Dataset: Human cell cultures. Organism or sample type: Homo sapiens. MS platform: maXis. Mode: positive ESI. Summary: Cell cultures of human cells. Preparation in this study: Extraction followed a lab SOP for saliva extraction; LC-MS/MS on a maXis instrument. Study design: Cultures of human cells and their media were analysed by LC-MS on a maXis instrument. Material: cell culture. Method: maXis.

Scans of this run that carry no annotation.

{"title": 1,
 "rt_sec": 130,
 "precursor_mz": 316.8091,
 "mzs": [85.033,91.056,99.056,110.061,113.976,140.079,148.079,156.072,159.094,160.043,161.049,176.091,194.078,217.059,221.130,246.119,263.147,264.150],
 "intensities": [9,11,10,16,9,16,16,11,11,100,15,22,9,31,13,18,89,16]}

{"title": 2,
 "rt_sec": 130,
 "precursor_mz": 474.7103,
 "mzs": [160.046,167.099,168.079,176.070,179.101,186.094,217.057,220.043,244.111,246.116,263.142,335.106,351.153,386.700,395.188,400.245,459.714,462.460],
 "intensities": [100,18,25,19,23,21,27,25,18,18,33,36,22,24,49,21,26,23]}

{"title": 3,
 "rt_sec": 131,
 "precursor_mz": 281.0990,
 "mzs": [86.105,100.027,107.002,136.079,146.029,160.089,195.117,225.156,235.090,238.099],
 "intensities": [39,53,48,71,100,19,61,22,18,13]}

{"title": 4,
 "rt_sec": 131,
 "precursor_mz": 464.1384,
 "mzs": [161.042,164.921,176.059,198.042,220.042,246.130,262.130,263.147,317.083,332.046,335.079,349.020,351.146,393.903,404.168,416.950,445.220,462.168],
 "intensities": [53,53,57,82,44,100,51,45,48,38,48,44,37,38,47,78,44,43]}

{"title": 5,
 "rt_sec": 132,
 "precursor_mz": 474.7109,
 "mzs": [114.036,140.071,160.042,161.048,176.070,204.093,217.066,220.038,246.120,263.149,317.093,335.107,351.156,352.166,407.179,439.216,458.686,474.705],
 "intensities": [14,13,100,12,11,18,10,13,16,23,11,18,12,13,13,24,23,28]}

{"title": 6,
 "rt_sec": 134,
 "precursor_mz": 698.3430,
 "mzs": [110.073,129.103,161.090,257.108,278.119,290.158,295.093,299.169,317.078,436.221,442.156,466.075,622.031,640.347,649.285,668.648,669.296,692.978],
 "intensities": [55,69,38,46,48,30,100,30,56,36,37,30,53,29,31,41,29,32]}

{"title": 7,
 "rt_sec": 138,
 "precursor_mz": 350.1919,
 "mzs": [96.916,99.001,131.994,199.945,222.149,260.052,263.151,304.859,329.866,329.970],
 "intensities": [31,80,84,74,53,58,47,33,100,45]}

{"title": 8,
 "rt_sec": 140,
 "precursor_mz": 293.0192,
 "mzs": [161.137,165.119,173.076,205.008,253.922,259.068,274.091,291.191],
 "intensities": [89,90,54,56,56,100,62,71]}

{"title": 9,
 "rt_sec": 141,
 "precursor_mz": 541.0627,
 "mzs": [110.072,156.012,157.021,269.168,271.031,272.036,273.033,273.119,276.045,289.145,321.973,357.108,363.012,451.489,455.005,498.489,499.514,530.184],
 "intensities": [4,29,4,5,100,13,14,5,4,3,4,4,3,4,4,3,6,5]}

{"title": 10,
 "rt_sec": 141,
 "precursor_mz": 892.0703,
 "mzs": [156.010,158.006,258.134,269.936,271.030,271.111,272.025,287.943,393.961,622.032,622.099,623.032,656.125,684.096,703.903,761.264,807.906,883.293],
 "intensities": [11,6,6,6,63,6,9,6,7,100,8,13,6,7,6,6,6,7]}

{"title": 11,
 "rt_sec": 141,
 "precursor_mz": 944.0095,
 "mzs": [200.063,225.098,289.141,348.991,373.955,374.138,464.967,481.917,532.880,619.019,625.949,632.086,652.055,698.783,702.345,787.402,844.881,866.803],
 "intensities": [60,91,86,85,100,57,61,59,81,58,77,89,73,83,60,78,57,56]}

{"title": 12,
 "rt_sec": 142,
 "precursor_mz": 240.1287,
 "mzs": [120.008,152.064,156.005,163.113,193.115,194.117,194.168,195.125,198.102,222.012,222.116,223.096],
 "intensities": [44,45,27,60,8,73,35,100,22,60,83,32]}

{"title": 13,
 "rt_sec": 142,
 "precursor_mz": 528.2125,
 "mzs": [110.065,140.070,141.074,160.045,176.096,177.077,194.108,221.043,253.157,258.146,271.036,271.975,335.111,351.156,352.154,369.170,453.993,462.854],
 "intensities": [36,100,15,44,31,12,40,12,13,16,14,11,19,29,28,25,13,11]}

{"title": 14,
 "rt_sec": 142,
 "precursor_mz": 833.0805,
 "mzs": [163.890,189.087,211.090,292.687,293.013,293.068,294.016,295.005,311.028,317.074,369.187,468.949,563.031,564.031,565.031,577.979,579.004,642.063],
 "intensities": [3,3,4,4,100,4,13,9,16,3,3,4,9,3,3,3,3,3]}

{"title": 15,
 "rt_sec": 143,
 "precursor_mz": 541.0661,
 "mzs": [108.044,156.014,157.011,158.004,173.126,267.167,269.130,270.141,271.031,272.037,273.022,305.977,309.133,324.223,362.201,384.070,446.046,498.475],
 "intensities": [3,28,4,2,3,2,3,3,100,11,7,2,2,3,3,2,2,3]}

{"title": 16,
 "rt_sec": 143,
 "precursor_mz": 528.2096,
 "mzs": [116.030,140.074,158.077,176.068,176.088,194.107,203.073,215.110,220.038,257.100,271.035,302.067,335.107,351.155,352.157,369.165,370.166,528.206],
 "intensities": [23,72,22,44,62,64,25,26,23,37,25,22,29,71,41,100,33,27]}

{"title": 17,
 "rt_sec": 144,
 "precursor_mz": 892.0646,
 "mzs": [156.012,204.097,231.968,271.033,272.036,273.022,293.017,393.973,455.989,457.978,478.011,478.975,558.022,622.029,623.032,712.030,860.484,881.017],
 "intensities": [10,4,5,47,8,7,8,5,5,4,4,7,6,100,19,5,7,5]}

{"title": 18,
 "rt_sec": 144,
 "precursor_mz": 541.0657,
 "mzs": [108.048,156.010,157.014,271.032,272.034,273.029,498.489,507.488],
 "intensities": [3,22,5,100,16,7,3,2]}

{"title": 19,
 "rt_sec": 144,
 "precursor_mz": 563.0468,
 "mzs": [255.173,258.070,264.165,272.040,282.123,293.014,293.682,294.015,294.064,295.010,295.145,296.013,299.036,312.023,345.003,363.013,475.714],
 "intensities": [3,3,3,2,3,100,3,15,5,10,3,2,2,3,4,3,4]}

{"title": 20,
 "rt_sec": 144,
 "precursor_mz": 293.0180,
 "mzs": [120.044,193.048,227.935,274.034,275.083],
 "intensities": [71,100,20,72,66]}

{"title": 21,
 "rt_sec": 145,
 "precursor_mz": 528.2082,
 "mzs": [140.071,160.046,176.068,176.093,194.096,194.140,217.063,220.042,271.030,314.984,326.950,345.000,351.156,352.153,369.171,370.177,510.196,528.204],
 "intensities": [100,28,18,28,19,8,22,8,10,9,9,8,47,9,17,8,9,14]}

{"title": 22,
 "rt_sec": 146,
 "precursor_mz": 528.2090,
 "mzs": [110.065,130.090,140.071,160.044,176.071,194.101,217.072,335.108,337.105,351.159,356.128,369.170,370.170,393.220,492.176,507.522,510.197,512.201],
 "intensities": [10,7,100,17,12,33,9,14,8,52,8,21,12,6,9,7,6,6]}

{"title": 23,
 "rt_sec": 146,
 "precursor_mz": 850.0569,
 "mzs": [216.125,229.920,232.912,260.128,271.039,325.044,328.970,359.950,454.976,543.958,584.000,643.873,643.956,752.869,765.043,804.417,808.000,850.064],
 "intensities": [17,18,10,12,10,11,9,10,10,16,9,10,9,11,12,11,100,23]}

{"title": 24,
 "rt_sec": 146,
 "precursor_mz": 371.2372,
 "mzs": [89.062,121.108,133.084,155.975,158.052,177.120,179.115,221.131,262.893,283.175,335.128,351.989,360.003],
 "intensities": [31,30,100,26,24,18,35,23,29,11,22,18,10]}

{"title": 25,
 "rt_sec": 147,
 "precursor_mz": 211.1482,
 "mzs": [149.093,169.079,183.148,196.098,209.132,211.146],
 "intensities": [6,11,21,3,12,100]}

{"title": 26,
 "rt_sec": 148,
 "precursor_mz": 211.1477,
 "mzs": [98.060,113.095,151.097,153.067,155.151,175.106,177.075,183.145,211.148],
 "intensities": [19,11,11,16,9,10,8,9,100]}

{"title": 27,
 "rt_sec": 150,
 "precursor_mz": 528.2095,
 "mzs": [98.061,110.060,140.072,158.084,160.042,176.071,176.090,179.080,194.104,217.070,220.047,273.126,335.109,336.114,351.156,352.162,369.166,510.192],
 "intensities": [11,9,41,7,17,13,13,5,26,5,6,12,6,4,100,17,36,14]}

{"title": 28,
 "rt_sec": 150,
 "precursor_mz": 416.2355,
 "mzs": [123.118,202.102,216.122,219.129,229.144,253.029,307.733,316.981,386.119,416.237],
 "intensities": [12,17,25,9,9,6,1,9,11,100]}

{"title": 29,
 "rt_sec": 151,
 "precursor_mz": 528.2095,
 "mzs": [98.062,140.072,141.073,160.044,176.070,176.091,194.101,195.103,217.065,220.046,273.125,351.156,352.162,353.165,369.165,370.168,492.175,510.188],
 "intensities": [5,18,3,12,10,18,13,3,3,3,9,100,18,6,42,8,3,5]}

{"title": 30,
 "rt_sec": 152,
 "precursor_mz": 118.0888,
 "mzs": [117.988,118.086,118.123],
 "intensities": [11,100,12]}

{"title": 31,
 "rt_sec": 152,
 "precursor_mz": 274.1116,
 "mzs": [124.077,127.060,138.061,147.074,160.031,163.187,168.076,175.151,180.079,187.081,201.093,201.899,202.091,228.101,229.104],
 "intensities": [6,8,5,7,4,6,6,7,7,8,22,3,5,100,7]}

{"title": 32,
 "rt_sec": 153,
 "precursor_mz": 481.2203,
 "mzs": [87.027,141.094,147.114,160.046,176.080,205.151,217.058,219.055,220.039,221.129,237.109,303.147,322.180,323.185,335.106,346.094,433.494,439.202],
 "intensities": [26,24,23,26,21,23,46,26,25,28,23,21,100,28,50,21,27,28]}

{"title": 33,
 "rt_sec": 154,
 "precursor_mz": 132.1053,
 "mzs": [86.101,132.103],
 "intensities": [61,100]}

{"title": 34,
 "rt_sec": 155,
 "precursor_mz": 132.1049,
 "mzs": [86.097,97.103,132.104],
 "intensities": [15,3,100]}

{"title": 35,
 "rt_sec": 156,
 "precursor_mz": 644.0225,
 "mzs": [177.096,263.146,267.030,322.972,348.789,402.980,416.141,426.954,428.136,444.381,456.829,485.119,566.158,584.878,597.982,599.976,600.113,614.921],
 "intensities": [96,51,60,69,91,59,81,40,43,94,49,81,77,38,49,91,76,100]}

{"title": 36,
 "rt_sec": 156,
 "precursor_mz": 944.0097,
 "mzs": [208.102,217.117,233.133,263.150,355.134,483.268,483.918,487.245,515.799,524.794,565.662,607.120,759.110,768.385,782.822,845.398,942.425,944.002],
 "intensities": [12,21,14,19,13,13,12,11,11,19,12,13,12,18,12,13,22,100]}

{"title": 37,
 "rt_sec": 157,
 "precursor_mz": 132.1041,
 "mzs": [86.096,106.012,113.056,113.967],
 "intensities": [100,40,42,40]}

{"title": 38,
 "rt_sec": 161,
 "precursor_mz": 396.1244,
 "mzs": [101.053,120.020,141.090,155.074,160.043,173.082,183.102,202.086,217.058,217.107,221.069,224.001,241.038,242.036,317.099,335.107,360.098,378.159],
 "intensities": [20,16,18,15,17,39,14,13,25,100,15,14,51,24,22,19,14,15]}

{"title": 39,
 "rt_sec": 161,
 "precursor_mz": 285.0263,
 "mzs": [92.050,108.046,110.067,156.013,160.048,176.070,200.068,241.033,256.086,263.899,265.252,267.158],
 "intensities": [21,13,12,100,32,19,9,25,9,10,10,14]}

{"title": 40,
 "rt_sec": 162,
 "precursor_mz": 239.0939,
 "mzs": [113.053,120.085,166.085,166.975,177.093,192.093,192.110,193.999,196.099,211.137,223.134,239.090],
 "intensities": [5,3,7,11,6,10,4,5,7,7,9,100]}

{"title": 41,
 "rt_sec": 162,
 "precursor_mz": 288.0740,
 "mzs": [91.056,114.038,120.012,122.028,151.984,160.044,161.044,162.039,176.070,177.036,178.002,195.027,203.081,217.066,220.045,241.032,242.033,243.028],
 "intensities": [6,9,5,7,12,100,9,3,9,3,3,4,2,6,5,52,4,5]}

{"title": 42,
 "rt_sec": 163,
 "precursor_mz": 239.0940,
 "mzs": [95.091,111.086,120.080,160.059,177.092,192.107,193.107,220.104],
 "intensities": [59,75,56,100,60,41,55,55]}

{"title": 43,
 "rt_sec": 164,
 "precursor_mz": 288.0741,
 "mzs": [91.056,114.038,120.012,122.029,148.073,151.984,160.043,161.045,162.038,176.071,177.033,179.048,217.065,220.042,223.023,241.031,242.033,243.025],
 "intensities": [3,14,4,8,6,12,100,8,3,9,6,2,9,7,3,40,6,4]}

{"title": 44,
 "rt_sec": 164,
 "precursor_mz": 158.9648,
 "mzs": [99.082,128.952,131.973],
 "intensities": [33,100,39]}

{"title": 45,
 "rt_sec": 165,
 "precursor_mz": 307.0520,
 "mzs": [107.070,114.040,122.033,151.148,154.002,160.046,177.113,217.064,220.044,223.030,239.095,241.048,244.008,258.058,276.021,290.011,293.071,305.132],
 "intensities": [21,22,30,19,14,100,15,15,32,17,15,37,21,23,18,17,15,21]}

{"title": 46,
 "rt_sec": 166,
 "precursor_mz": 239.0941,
 "mzs": [91.053,120.084,160.038,163.031,166.101,192.103,220.017,220.090],
 "intensities": [13,100,33,12,43,28,22,31]}

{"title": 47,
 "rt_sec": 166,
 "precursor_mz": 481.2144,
 "mzs": [120.082,141.107,147.078,147.137,202.034,220.049,221.036,263.141,266.976,284.967,304.171,322.146,322.172,323.182,350.960,402.469,452.988,462.089],
 "intensities": [77,30,83,26,43,30,17,17,19,26,27,100,94,59,25,32,16,31]}

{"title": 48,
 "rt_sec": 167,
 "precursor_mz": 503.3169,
 "mzs": [87.086,89.057,133.091,144.862,177.113,195.086,221.145,288.148,309.197,353.224,371.227,385.240,416.103,469.709,485.290],
 "intensities": [6,21,100,10,99,28,14,25,15,17,17,23,51,34,22]}

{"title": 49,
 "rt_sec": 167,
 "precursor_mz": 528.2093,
 "mzs": [98.058,140.070,158.086,160.048,176.078,177.075,189.069,194.102,217.060,220.041,276.103,351.156,369.163,494.172,525.290,526.288,526.369,528.210],
 "intensities": [5,20,13,5,19,5,5,9,6,8,5,28,13,5,100,39,6,6]}

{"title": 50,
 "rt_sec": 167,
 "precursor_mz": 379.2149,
 "mzs": [114.038,160.044,161.047,178.048,179.045,185.069,203.057,203.091,204.109,216.122,217.057,220.048,231.040,250.157,275.063,298.059,300.116,379.211],
 "intensities": [25,100,12,16,14,14,23,17,14,23,13,15,47,20,12,20,14,20]}

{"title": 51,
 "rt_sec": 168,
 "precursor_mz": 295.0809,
 "mzs": [102.095,111.089,114.038,122.028,123.036,123.068,129.037,134.029,145.059,148.072,148.104,160.042,176.074,176.106,217.061,220.040,255.045,290.831],
 "intensities": [5,6,12,28,6,6,5,18,7,6,9,100,25,6,13,20,8,7]}

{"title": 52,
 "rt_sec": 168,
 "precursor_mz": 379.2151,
 "mzs": [110.035,115.036,123.119,130.048,136.082,142.038,160.042,161.039,162.045,175.075,177.030,202.032,216.124,231.039,239.161,257.102,260.111,272.152],
 "intensities": [21,22,41,30,25,24,100,20,20,20,38,32,35,35,22,20,23,21]}

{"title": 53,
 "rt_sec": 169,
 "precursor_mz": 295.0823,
 "mzs": [91.057,114.039,122.033,124.023,135.077,153.010,160.042,161.044,162.037,176.073,177.070,181.039,185.072,217.060,255.042,267.078,271.180,279.097],
 "intensities": [12,14,24,8,8,8,100,16,11,33,7,9,8,15,10,10,11,8]}

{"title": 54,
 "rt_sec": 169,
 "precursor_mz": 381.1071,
 "mzs": [130.048,153.998,160.042,164.918,176.073,177.029,185.043,231.043,232.036,239.086,245.056,273.128,298.051,330.961,335.109,336.095,368.210,379.214],
 "intensities": [16,13,100,13,16,28,15,29,16,16,15,17,45,16,23,13,17,32]}

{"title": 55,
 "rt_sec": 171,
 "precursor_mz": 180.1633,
 "mzs": [89.063,90.065,95.048,107.073,108.074,119.968,157.980,160.956,163.099,163.134,164.133],
 "intensities": [9,18,11,41,9,17,8,10,2,100,26]}

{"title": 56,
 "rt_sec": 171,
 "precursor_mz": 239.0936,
 "mzs": [105.076,109.084,124.977,202.899],
 "intensities": [74,100,66,31]}

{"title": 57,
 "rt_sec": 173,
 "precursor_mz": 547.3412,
 "mzs": [133.087,154.094,174.057,177.115,178.117,183.006,210.046,217.062,221.139,268.034,309.124,309.154,353.122,383.097,427.032,447.135,503.334,547.346],
 "intensities": [40,44,30,100,19,28,22,25,65,28,63,40,58,22,20,32,19,60]}

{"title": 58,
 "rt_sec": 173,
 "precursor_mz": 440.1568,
 "mzs": [106.049,114.066,115.020,148.075,160.044,161.045,162.046,176.073,208.100,217.059,263.101,278.974,281.116,309.121,317.105,335.108,353.097,440.162],
 "intensities": [15,10,6,6,100,11,14,13,6,14,40,9,20,8,7,13,6,10]}

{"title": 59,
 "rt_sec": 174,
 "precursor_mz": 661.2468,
 "mzs": [128.053,160.044,174.059,177.104,263.121,309.127,310.130,311.125,353.117,354.121],
 "intensities": [2,6,20,3,6,100,18,4,17,3]}

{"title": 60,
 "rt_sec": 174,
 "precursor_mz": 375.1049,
 "mzs": [116.072,161.049,176.058,177.106,199.094,206.045,210.047,231.152,253.130,254.133,273.055,274.052,288.106,291.071,291.094,331.107,332.108,349.066],
 "intensities": [15,13,9,9,8,10,15,8,100,23,9,8,10,16,10,86,10,8]}

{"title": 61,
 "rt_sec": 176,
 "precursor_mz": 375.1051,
 "mzs": [144.051,174.055,176.054,192.038,210.049,229.061,232.148,233.055,253.130,254.128,276.122,310.128,311.124,331.105,332.112,333.110,333.141,375.106],
 "intensities": [13,11,10,10,18,13,15,22,100,15,14,12,10,90,22,13,10,57]}

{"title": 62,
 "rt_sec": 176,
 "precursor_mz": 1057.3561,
 "mzs": [160.044,161.050,174.058,177.105,217.066,263.122,309.129,310.126,335.113,353.117,354.120,355.119,705.224],
 "intensities": [15,2,9,2,4,5,36,7,4,100,16,4,2]}

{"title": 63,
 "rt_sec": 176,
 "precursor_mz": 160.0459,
 "mzs": [87.024,114.040,114.143,115.043,126.054,160.044],
 "intensities": [12,35,2,13,2,100]}

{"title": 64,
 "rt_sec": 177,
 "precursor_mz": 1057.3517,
 "mzs": [160.045,161.047,174.062,191.085,263.118,309.126,310.131,335.109,353.117,354.120,355.117,356.120,705.216],
 "intensities": [16,2,7,2,6,34,10,4,100,17,7,2,3]}

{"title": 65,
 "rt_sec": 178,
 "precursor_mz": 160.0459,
 "mzs": [114.038,128.952,131.968,132.080,141.965,160.042],
 "intensities": [27,9,10,9,6,100]}

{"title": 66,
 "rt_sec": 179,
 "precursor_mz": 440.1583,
 "mzs": [160.045,172.036,176.057,217.066,220.043,263.103,264.117,274.070,281.114,286.128,310.134,328.104,329.081,335.103,353.121,370.074,392.218,394.221],
 "intensities": [100,15,13,74,23,56,23,13,26,13,15,17,14,24,14,13,15,15]}

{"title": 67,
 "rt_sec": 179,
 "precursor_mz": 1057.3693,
 "mzs": [160.045,161.051,174.062,217.063,263.123,276.136,292.100,309.125,310.132,353.117,354.123,355.128,356.111,470.127,705.215,920.517,1025.145,1053.950],
 "intensities": [15,4,6,10,11,4,4,28,10,100,7,7,5,4,4,4,4,5]}

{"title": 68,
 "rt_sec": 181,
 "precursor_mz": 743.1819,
 "mzs": [122.023,174.014,211.080,227.113,250.044,260.079,273.052,274.060,309.126,353.114,367.087,369.011,391.074,446.154,655.190,657.211,737.836,740.721],
 "intensities": [37,39,31,42,39,30,100,38,29,60,37,33,54,30,38,37,38,31]}

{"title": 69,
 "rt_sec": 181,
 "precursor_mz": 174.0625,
 "mzs": [100.041,128.053,128.109,146.062],
 "intensities": [87,86,100,94]}

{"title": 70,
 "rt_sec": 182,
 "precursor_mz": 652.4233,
 "mzs": [114.035,133.090,160.026,162.051,177.102,177.115,200.033,220.047,263.119,353.079,354.150,355.134,372.238,422.276,616.232,635.329,635.402,642.872],
 "intensities": [35,35,30,30,32,38,49,34,33,24,29,30,33,40,38,27,100,33]}

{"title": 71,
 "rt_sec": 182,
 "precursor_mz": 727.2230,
 "mzs": [173.216,199.084,217.063,247.085,253.134,254.136,309.130,331.107,347.065,353.120,375.099,376.104,377.095,489.103,584.160,621.752,641.742,725.532],
 "intensities": [8,9,7,10,55,15,9,31,8,23,100,22,9,7,7,7,7,10]}

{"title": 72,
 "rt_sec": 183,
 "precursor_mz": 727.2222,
 "mzs": [120.088,253.131,254.126,257.103,295.107,309.135,331.106,332.113,353.116,373.091,375.099,376.091,378.069,408.151,450.147,525.274,551.347,699.187],
 "intensities": [7,59,7,6,7,7,47,19,7,8,100,13,6,7,7,7,7,13]}

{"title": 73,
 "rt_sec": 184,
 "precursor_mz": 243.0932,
 "mzs": [75.028,128.953,170.076,172.043,172.087,173.069,173.093,179.101,198.067,207.139,216.075,217.081,227.106],
 "intensities": [10,16,18,20,100,11,24,11,94,12,77,8,13]}

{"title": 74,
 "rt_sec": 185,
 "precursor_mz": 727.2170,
 "mzs": [160.046,174.053,177.105,216.055,253.134,254.131,265.123,309.124,331.109,353.118,354.124,375.100,375.172,376.101,584.129,651.291,709.035,710.710],
 "intensities": [8,8,8,9,34,8,6,19,51,21,9,100,8,18,6,6,7,6]}
